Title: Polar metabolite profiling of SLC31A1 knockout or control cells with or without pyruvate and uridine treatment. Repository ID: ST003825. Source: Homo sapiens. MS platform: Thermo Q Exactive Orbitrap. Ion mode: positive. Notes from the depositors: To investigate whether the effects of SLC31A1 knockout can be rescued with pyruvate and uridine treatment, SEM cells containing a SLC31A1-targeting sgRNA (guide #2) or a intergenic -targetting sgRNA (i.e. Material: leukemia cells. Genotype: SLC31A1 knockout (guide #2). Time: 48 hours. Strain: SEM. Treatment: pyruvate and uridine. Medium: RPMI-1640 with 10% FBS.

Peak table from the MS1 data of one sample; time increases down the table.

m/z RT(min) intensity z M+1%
227.102 2.27 1.7e5 - -
400.242 2.27 1.7e5 - -
403.123 2.27 1.2e5 - -
310.248 2.27 1.2e5 - -
209.092 2.27 8.9e4 - -
137.060 2.27 7.7e4 - -
484.035 2.27 7.6e4 - -
158.117 2.27 6.3e4 - -
196.097 2.30 3.1e5 - -
198.149 2.30 3.1e5 - -
528.179 2.30 2.6e5 - -
133.076 2.30 2.2e5 - -
338.097 2.30 2.0e5 - -
398.046 2.30 1.9e5 - -
211.108 2.30 1.9e5 - -
365.007 2.30 1.8e5 - -
749.614 2.30 1.7e5 - -
369.037 2.30 1.5e5 - -
220.071 2.30 1.3e5 - -
216.159 2.30 1.2e5 - -
181.086 2.30 1.2e5 - -
136.076 2.30 1.1e5 - -
462.966 2.30 1.0e5 - -
302.195 2.30 9.5e4 - -
196.080 2.30 9.0e4 - -
892.672 2.30 8.1e4 - -
870.987 2.30 8.0e4 - -
433.329 2.30 6.6e4 - -
277.081 2.30 6.4e4 - -
160.133 2.30 6.1e4 - -
842.652 2.32 1.6e5 - -
178.097 2.32 1.6e5 - -
184.170 2.32 1.6e5 - -
439.026 2.32 1.4e5 - -
446.991 2.32 1.4e5 - -
787.659 2.32 1.3e5 - -
367.004 2.32 1.2e5 - -
409.029 2.32 1.1e5 - -
437.045 2.32 1.0e5 - -
785.644 2.32 1.0e5 - -
870.685 2.32 9.2e4 - -
308.069 2.32 8.9e4 - -
87.621 2.32 8.9e4 - -
353.115 2.32 8.4e4 - -
287.232 2.35 3.2e5 - -
394.068 2.35 2.2e5 - -
817.644 2.35 1.3e5 - -
461.009 2.35 1.1e5 - -
818.635 2.35 9.5e4 - -
355.171 2.35 7.4e4 - -
137.096 2.35 7.0e4 - -
241.082 2.37 1.3e5 - -
133.086 2.40 1.1e5 - -
261.087 2.40 1.0e5 - -
156.138 2.40 9.4e4 - -
152.107 2.40 5.8e4 - -
208.016 2.42 2.3e5 - -
815.687 2.42 1.8e5 - -
405.139 2.42 1.3e5 - -
568.989 2.42 9.6e4 - -
449.111 2.42 5.8e4 - -
169.085 2.45 1.5e5 - -
370.045 2.45 1.4e5 - -
181.026 2.45 9.6e4 - -
167.024 2.45 8.7e4 - -
217.126 2.45 8.4e4 - -
124.076 2.45 8.2e4 - -
142.086 2.45 6.0e4 - -
176.082 2.45 5.0e4 - -
169.133 2.47 4.2e5 - -
136.063 2.47 2.9e5 - -
355.112 2.47 2.1e5 - -
167.089 2.47 1.9e5 - -
172.097 2.47 1.0e5 - -
177.112 2.47 9.6e4 - -
160.076 2.47 8.5e4 - -
240.232 2.47 7.1e4 - -
212.149 2.50 2.6e5 - -
294.054 2.50 1.6e5 - -
181.097 2.50 8.2e4 - -
348.083 2.50 7.2e4 - -
168.079 2.52 2.0e5 - -
167.075 2.52 1.7e5 - -
478.090 2.52 8.7e4 - -
249.087 2.55 8.0e4 - -
183.113 2.55 7.4e4 - -
347.079 2.57 4.0e5 - -
388.056 2.57 2.2e5 - -
130.086 2.57 2.2e5 - -
283.029 2.57 1.8e5 - -
167.087 2.57 1.4e5 - -
376.058 2.57 1.2e5 - -
341.140 2.57 1.2e5 - -
313.143 2.57 5.5e4 - -
168.123 2.60 4.0e5 - -
213.123 2.60 1.4e5 - -
89.059 2.60 9.2e4 - -
274.201 2.60 7.1e4 - -
332.330 2.62 2.5e5 - -
229.154 2.62 9.7e4 - -
197.044 2.62 8.8e4 - -
234.077 2.62 8.1e4 - -
86.060 2.62 7.2e4 - -
132.102 2.62 5.9e4 - -
155.045 2.62 5.6e4 - -
266.113 2.65 1.7e5 - -
188.055 2.65 1.3e5 - -
322.102 2.65 1.2e5 - -
283.092 2.65 1.1e5 - -
167.093 2.65 6.9e4 - -
250.118 2.67 2.8e5 - -
418.023 2.67 1.9e5 - -
152.082 2.67 1.0e5 - -
155.118 2.67 9.8e4 - -
260.185 2.67 9.5e4 - -
341.042 2.67 7.9e4 - -
368.079 2.67 6.9e4 - -
184.097 2.67 5.5e4 - -
111.055 2.70 2.8e5 - -
554.104 2.70 1.7e5 - -
212.055 2.70 1.7e5 - -
368.069 2.70 1.6e5 - -
228.086 2.70 8.5e4 - -
185.128 2.70 8.2e4 - -
299.086 2.72 1.5e5 - -
421.134 2.72 1.3e5 - -
475.073 2.72 9.9e4 - -
152.100 2.72 8.2e4 - -
126.074 2.72 7.0e4 - -
221.092 2.72 6.7e4 - -
88.112 2.72 5.8e4 - -
96.044 2.72 5.8e4 - -
314.180 2.72 5.5e4 - -
147.055 2.72 5.3e4 - -
163.133 2.72 5.0e4 - -
146.980 2.75 2.7e5 - -
128.051 2.75 2.6e5 - -
298.096 2.75 2.2e5 - -
208.154 2.75 2.0e5 - -
295.091 2.75 1.3e5 - -
267.097 2.75 1.2e5 - -
151.050 2.75 1.1e5 - -
168.101 2.75 1.1e5 - -
227.066 2.75 9.4e4 - -
281.113 2.75 9.1e4 - -
148.087 2.75 8.9e4 - -
209.092 2.75 8.5e4 - -
419.015 2.75 7.1e4 - -
265.070 2.75 6.3e4 - -
193.133 2.75 6.2e4 - -
450.095 2.75 5.7e4 - -
100.076 2.75 5.4e4 - -
162.102 2.77 2.8e5 - -
196.060 2.77 2.7e5 - -
134.081 2.77 2.6e5 - -
120.065 2.77 2.5e5 - -
166.090 2.77 2.3e5 - -
214.090 2.77 2.3e5 - -
355.062 2.77 1.9e5 - -
278.074 2.77 1.4e5 - -
131.060 2.77 1.3e5 - -
202.180 2.77 1.1e5 - -
125.066 2.77 9.9e4 - -
268.960 2.77 8.0e4 - -
138.074 2.77 6.9e4 - -
153.091 2.77 6.7e4 - -
266.075 2.77 6.2e4 - -
241.154 2.77 5.6e4 - -
310.110 2.77 5.5e4 - -
273.060 2.80 1.8e5 - -
211.045 2.80 1.0e5 - -
118.050 2.80 9.9e4 - -
229.070 2.80 8.9e4 - -
369.091 2.80 7.8e4 - -
164.082 2.80 7.7e4 - -
421.016 2.80 6.3e4 - -
152.107 2.80 4.7e4 - -
197.092 2.82 2.6e5 - -
166.088 2.82 1.3e5 - -
500.196 2.82 1.0e5 - -
351.165 2.82 8.2e4 - -
166.040 2.82 7.8e4 - -
90.055 2.82 7.0e4 - -
248.077 2.82 6.2e4 - -
271.092 2.85 2.8e5 - -
278.113 2.85 1.8e5 - -
166.103 2.85 1.7e5 - -
136.063 2.85 1.4e5 - -
524.096 2.85 1.3e5 - -
141.055 2.85 1.2e5 - -
188.128 2.85 1.0e5 - -
216.050 2.85 1.0e5 - -
179.081 2.85 9.1e4 - -
268.129 2.87 2.5e5 - -
305.302 2.87 1.4e5 - -
280.128 2.87 1.1e5 - -
157.170 2.87 7.4e4 - -
111.092 2.87 6.9e4 - -
168.065 2.90 3.9e5 - -
498.879 2.90 2.0e5 - -
